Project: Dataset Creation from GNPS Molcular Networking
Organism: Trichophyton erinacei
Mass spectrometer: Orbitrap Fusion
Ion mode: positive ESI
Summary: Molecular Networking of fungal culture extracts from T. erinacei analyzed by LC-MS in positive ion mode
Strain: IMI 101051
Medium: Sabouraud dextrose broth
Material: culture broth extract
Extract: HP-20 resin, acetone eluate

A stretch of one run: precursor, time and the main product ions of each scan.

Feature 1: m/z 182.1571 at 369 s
# short (up to 10%)
155.034 137.138 140.051 84.039 165.133 102.030 81.040 138.130 114.130 70.034 96.128 126.114 88.021 94.972 94.020
# tall (over 30%)
154.086 136.109 164.082

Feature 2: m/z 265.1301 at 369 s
# medium (10 to 30%)
238.079 220.133 248.091 195.045 166.998 221.114 207.071 211.090 224.019 246.024
# tall (over 30%)
237.129 206.104 219.079 223.154 236.130 235.147 222.167 247.086

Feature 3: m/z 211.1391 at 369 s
# short (up to 10%)
166.991 207.060 183.130 184.998 134.014 139.984 167.968 182.059 126.049 110.048 180.207 166.025
# medium (10 to 30%)
194.123 170.088
# tall (over 30%)
193.066 169.070 205.082 206.117

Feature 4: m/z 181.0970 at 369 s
# short (up to 10%)
162.183 163.075 152.120 125.116 177.012 121.087 134.095 135.148 137.000 138.063
# medium (10 to 30%)
136.063 155.044
# tall (over 30%)
154.047

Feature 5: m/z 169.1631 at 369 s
# short (up to 10%)
151.108 142.142 70.070 150.135 152.089 71.968
# tall (over 30%)
141.121 124.147

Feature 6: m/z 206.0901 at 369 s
# tall (over 30%)
161.948 202.181

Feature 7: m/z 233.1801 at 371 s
# short (up to 10%)
147.019 206.149 136.976 71.053 165.094 67.995 147.961 120.108
# medium (10 to 30%)
205.180 164.111 189.102 173.003
# tall (over 30%)
136.095 188.092 70.010

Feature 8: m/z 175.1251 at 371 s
# short (up to 10%)
158.985 132.139 171.082
# medium (10 to 30%)
157.128
# tall (over 30%)
158.035 130.063

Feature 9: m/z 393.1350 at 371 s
# short (up to 10%)
357.173 333.129 347.092 374.076 248.108 316.054 266.153 363.155 245.173 280.051 302.087 358.184
# medium (10 to 30%)
315.137 279.139
# tall (over 30%)
345.118 375.103 376.110 346.109

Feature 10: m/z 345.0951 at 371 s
# short (up to 10%)
317.152 327.092 299.011 318.041 301.136 328.181 256.160 304.003 289.079 257.052
# medium (10 to 30%)
286.085 302.121 272.072 303.056
# tall (over 30%)
285.108 271.078

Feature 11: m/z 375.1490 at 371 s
# short (up to 10%)
329.982 261.059 301.126 332.118 348.070 319.268 334.110 302.207
# medium (10 to 30%)
314.195 316.024 347.068 248.053 249.063 329.161 358.301 333.142
# tall (over 30%)
315.107 357.129

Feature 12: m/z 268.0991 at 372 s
# short (up to 10%)
209.111 221.199 249.102 208.123 223.053 250.091 207.244 222.141 210.243 239.163 197.106 86.036 212.040 171.102 155.081
# medium (10 to 30%)
251.034 240.034
# tall (over 30%)
211.092

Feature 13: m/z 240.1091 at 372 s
# short (up to 10%)
155.119 195.174 196.015 223.172 225.869 182.016 99.034 184.126
# medium (10 to 30%)
211.125 213.089
# tall (over 30%)
212.100

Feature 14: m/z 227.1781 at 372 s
# short (up to 10%)
182.168 181.184 171.171 143.145 67.997 183.143 154.090 87.116 211.071 137.163 114.077 209.159
# medium (10 to 30%)
136.138 153.065 210.134 200.121
# tall (over 30%)
86.097 199.174

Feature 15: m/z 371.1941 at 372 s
# short (up to 10%)
324.190 335.151 325.176 352.229 210.150 305.129 196.135 343.153 342.070 326.007 212.166 306.116 327.040 336.203 355.147
# medium (10 to 30%)
354.157
# tall (over 30%)
323.244 353.174

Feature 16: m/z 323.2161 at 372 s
# short (up to 10%)
141.148 135.150 117.063 305.156 267.087 255.095 294.259 96.115 136.021 306.076 276.008 108.049
# medium (10 to 30%)
278.207 211.121 165.130
# tall (over 30%)
277.204 210.095 164.052

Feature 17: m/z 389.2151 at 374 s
# short (up to 10%)
353.170 324.140 372.143 370.424 210.082
# medium (10 to 30%)
245.202
# tall (over 30%)
371.199 323.175

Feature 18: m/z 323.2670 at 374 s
# short (up to 10%)
141.154 135.067 117.077 267.092 305.184 108.088 255.184 122.065 192.094 136.106 115.092 96.013
# medium (10 to 30%)
278.175 211.089 165.104
# tall (over 30%)
277.219 210.144 164.092

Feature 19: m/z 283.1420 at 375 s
# short (up to 10%)
236.130 248.056 266.084 195.098 167.100 212.136 237.144 253.098 222.165 224.128 213.118
# medium (10 to 30%)
211.152 265.120 247.101 240.070 235.135 223.123
# tall (over 30%)
239.106

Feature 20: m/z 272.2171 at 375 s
# short (up to 10%)
127.131 118.123 225.166 173.105 98.127 175.147 186.096 227.216 110.055 265.107 108.048 187.142
# medium (10 to 30%)
254.184 126.130 226.201 244.097 255.203
# tall (over 30%)
243.145

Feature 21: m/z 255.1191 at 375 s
# medium (10 to 30%)
198.225 209.997 222.990 208.030 142.019 183.986 226.025
# tall (over 30%)
227.163 209.115 237.148 196.978 210.964 224.076 238.209 228.178 122.093 225.083 235.991

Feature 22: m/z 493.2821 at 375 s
# short (up to 10%)
448.199 406.145 422.242 283.136 325.148 268.168 352.198 226.085 447.215 297.261 294.183
# medium (10 to 30%)
466.244 396.179 351.194 476.257 380.147
# tall (over 30%)
465.268 475.255

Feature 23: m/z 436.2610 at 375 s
# short (up to 10%)
418.225 268.152 339.143 294.241 240.093 169.068 323.165 349.217 269.167 226.937 419.103 155.091 390.217 295.227 392.250
# medium (10 to 30%)
409.224 226.092
# tall (over 30%)
408.246

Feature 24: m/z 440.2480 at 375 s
# short (up to 10%)
422.141 269.029 243.103 286.225 173.057 240.053 298.143 212.014 155.080 423.130 254.198 250.184 183.148 285.081
# medium (10 to 30%)
326.147
# tall (over 30%)
325.241 268.151 297.169

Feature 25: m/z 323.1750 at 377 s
# short (up to 10%)
141.085 117.061 135.082 267.108 108.079 305.184 192.140 96.066 306.211 142.080 112.998 154.097
# medium (10 to 30%)
211.109 165.079
# tall (over 30%)
277.176 210.169 164.060 278.229

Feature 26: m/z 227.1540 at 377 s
# short (up to 10%)
154.006 143.014 68.003 171.037 87.122 114.134 79.927 183.019 120.031 207.886
# medium (10 to 30%)
136.065 153.059 210.112 181.150 200.202 182.138
# tall (over 30%)
86.027 199.134

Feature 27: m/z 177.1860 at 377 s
# short (up to 10%)
150.038 95.998 134.082 120.085 122.082 133.087
# medium (10 to 30%)
68.006 82.115
# tall (over 30%)
149.035 132.130

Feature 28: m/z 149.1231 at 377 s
# short (up to 10%)
131.103 134.983 123.093 104.970 76.976 143.115
# medium (10 to 30%)
104.129 82.048 120.150
# tall (over 30%)
121.089 132.107 94.088 122.097 68.017 134.049

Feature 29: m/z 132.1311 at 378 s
# short (up to 10%)
105.018 86.009 78.073 102.885
# medium (10 to 30%)
115.031
# tall (over 30%)
117.091

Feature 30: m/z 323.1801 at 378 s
# short (up to 10%)
165.078 141.126 117.084 135.102 305.128 255.112 227.156 107.979 267.221 192.080 122.067 295.119 278.896
# medium (10 to 30%)
278.174 211.155
# tall (over 30%)
277.210 210.124 164.072

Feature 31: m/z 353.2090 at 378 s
# short (up to 10%)
324.029 307.120 326.367 296.122 334.105 212.109 289.322 255.232 240.071 196.101 308.119 221.109
# medium (10 to 30%)
306.207 325.199 336.144
# tall (over 30%)
305.178 323.176 335.180

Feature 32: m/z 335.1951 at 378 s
# short (up to 10%)
327.344 178.007 316.137 318.137 208.014 279.233
# medium (10 to 30%)
194.178 176.082 309.258 222.073 221.091 308.166 225.184 166.130 261.153
# tall (over 30%)
307.235 317.168 289.203

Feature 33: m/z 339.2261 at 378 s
# short (up to 10%)
321.256 143.064 310.180 295.071 293.120 312.068 322.178 190.070 238.024 297.031 264.142 241.021
# medium (10 to 30%)
171.140
# tall (over 30%)
311.185 294.160 240.063

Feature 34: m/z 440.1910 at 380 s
# short (up to 10%)
170.974 383.130 250.196 155.074 240.088 343.207 297.160 228.035 173.065 211.181 384.076
# medium (10 to 30%)
422.187 326.103 287.073 268.101 423.113
# tall (over 30%)
286.172 325.158

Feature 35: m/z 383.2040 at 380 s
# short (up to 10%)
268.134 296.088 116.152 211.088 171.039 141.983 365.143 172.037 269.117 297.045
# medium (10 to 30%)
287.175 173.090
# tall (over 30%)
286.100

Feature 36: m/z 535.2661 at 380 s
# short (up to 10%)
393.164 479.208 393.999 489.153 381.117 449.171 490.189
# medium (10 to 30%)
325.138 518.198 268.146 478.262 422.119 448.157 353.099
# tall (over 30%)
507.314 517.230 438.218 508.293

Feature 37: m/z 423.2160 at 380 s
# short (up to 10%)
387.156 406.211 404.397 358.131
# medium (10 to 30%)
279.136
# tall (over 30%)
405.189 357.170

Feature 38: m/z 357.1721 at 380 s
# short (up to 10%)
244.102 164.160 171.068 199.013 143.088 172.038 339.190 211.108 130.116 128.091 165.176 226.093 289.163 245.060
# medium (10 to 30%)
210.124 198.109
# tall (over 30%)
311.204 312.157

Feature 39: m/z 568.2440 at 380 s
# short (up to 10%)
511.148 422.139 268.126 532.213 475.227 168.947 245.151 250.134 465.256
# medium (10 to 30%)
244.164 494.243 339.165 415.183 551.246 325.068
# tall (over 30%)
414.179 493.220 550.246

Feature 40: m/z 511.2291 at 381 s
# short (up to 10%)
408.189 268.125 283.128 340.001 302.097 244.819 211.136 409.333 214.159
# medium (10 to 30%)
415.205 339.075 244.106 301.196 424.058 436.245 493.183 226.148
# tall (over 30%)
414.187

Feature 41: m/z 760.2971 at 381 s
# medium (10 to 30%)
724.347 627.277 377.169 732.322 723.356 646.199 628.239 511.156 725.383 686.284 692.300 693.247
# tall (over 30%)
742.292 741.247 743.338 691.288 645.258 685.396

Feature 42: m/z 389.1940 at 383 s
# short (up to 10%)
372.141 324.205 370.365 354.146 210.113
# medium (10 to 30%)
245.115 353.207
# tall (over 30%)
371.174 323.222

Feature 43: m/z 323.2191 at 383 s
# short (up to 10%)
165.093 141.125 135.052 117.124 108.025 305.170 122.142 96.025 192.038 115.058 306.216
# medium (10 to 30%)
211.093
# tall (over 30%)
210.168 277.166 164.117 278.148

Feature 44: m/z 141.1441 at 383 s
# short (up to 10%)
96.111 123.151 97.009 98.000 127.168 68.019
# medium (10 to 30%)
70.088 85.061
# tall (over 30%)
113.081 84.028

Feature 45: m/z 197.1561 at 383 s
# short (up to 10%)
152.168 170.030 85.041 140.146 142.066 84.021 114.028
# medium (10 to 30%)
141.088 113.097
# tall (over 30%)
169.094

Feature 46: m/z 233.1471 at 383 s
# short (up to 10%)
189.175 170.086 216.123 206.149 164.041 203.049 146.923 161.064
# medium (10 to 30%)
120.105 70.088 215.079 205.123 173.940 204.103 86.078
# tall (over 30%)
173.012 188.192 136.002

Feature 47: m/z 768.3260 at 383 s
# medium (10 to 30%)
654.178 753.162 731.208 738.283 691.257 725.288 627.364 739.131 565.230 669.124 700.192
# tall (over 30%)
750.279 751.315 732.298 749.183 741.193 699.176 758.536

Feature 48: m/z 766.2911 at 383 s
# medium (10 to 30%)
730.246 731.261 712.285 700.274 605.295 651.207 739.224 601.538 341.146 595.351 710.233 650.369 523.272 701.455 422.258 370.159
# tall (over 30%)
748.219 749.334

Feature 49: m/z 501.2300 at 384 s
# short (up to 10%)
373.185 457.103 412.036 333.067 242.975 276.049 353.892 413.798 359.119 445.191 286.082
# medium (10 to 30%)
484.063 430.095 399.202 474.336
# tall (over 30%)
483.249 473.166 456.170

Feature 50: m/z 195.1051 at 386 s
# short (up to 10%)
81.980 185.060 114.949 189.003 192.248 177.083
# medium (10 to 30%)
153.962 177.975 179.041 155.004 93.063 169.106
# tall (over 30%)
166.985 168.035

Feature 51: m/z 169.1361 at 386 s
# short (up to 10%)
70.008 140.131 113.069 73.055
# tall (over 30%)
141.148 124.147

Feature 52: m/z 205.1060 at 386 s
# tall (over 30%)
201.614 202.419

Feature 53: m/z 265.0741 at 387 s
# short (up to 10%)
207.033 206.113
# medium (10 to 30%)
219.140 248.163 208.173 169.027 223.965 237.998 220.186
# tall (over 30%)
223.074 237.066 235.049 222.092 236.050 247.169 195.071 211.052 167.067

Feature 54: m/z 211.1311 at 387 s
# short (up to 10%)
182.221 194.961 141.153 183.217 134.928 133.948 207.869 165.011 185.113 183.990
# medium (10 to 30%)
206.155 205.253 194.097 167.028 207.055 170.189
# tall (over 30%)
193.111 169.124

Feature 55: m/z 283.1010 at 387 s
# short (up to 10%)
223.103 236.093 248.085 266.071 212.058 237.100 195.088 167.117 253.059 222.112 224.070
# medium (10 to 30%)
265.135 211.129 247.104 240.117 235.112
# tall (over 30%)
239.104

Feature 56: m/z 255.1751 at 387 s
# medium (10 to 30%)
227.055 226.037 97.105 195.047 238.019 212.074 228.180 210.208 211.085 187.039 109.141
# tall (over 30%)
237.114 199.031 225.129 209.133 137.056 207.074 224.157

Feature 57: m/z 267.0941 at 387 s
# short (up to 10%)
245.206 196.120
# medium (10 to 30%)
206.081 205.140 249.941 212.210 222.087 210.971 193.148 207.073 185.074
# tall (over 30%)
221.085 236.163 249.087 196.991 224.114 238.233 248.052

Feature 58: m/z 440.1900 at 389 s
# short (up to 10%)
155.047 423.240 171.114 383.272 250.122 240.130 297.166 269.047 251.185 173.011 142.970 384.136
# medium (10 to 30%)
326.192 287.039 268.068
# tall (over 30%)
286.169 325.196 422.182

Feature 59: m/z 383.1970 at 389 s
# short (up to 10%)
171.046 268.120 211.142 296.129 141.943 174.148 285.260 366.203 365.053 364.300
# medium (10 to 30%)
287.121 173.164
# tall (over 30%)
286.135

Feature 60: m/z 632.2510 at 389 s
# medium (10 to 30%)
383.221 566.179 604.266 587.251 578.271 535.158 488.256 616.242 565.262 518.280 562.255
# tall (over 30%)
563.226 614.247 596.229 613.263 615.295 517.209 595.256
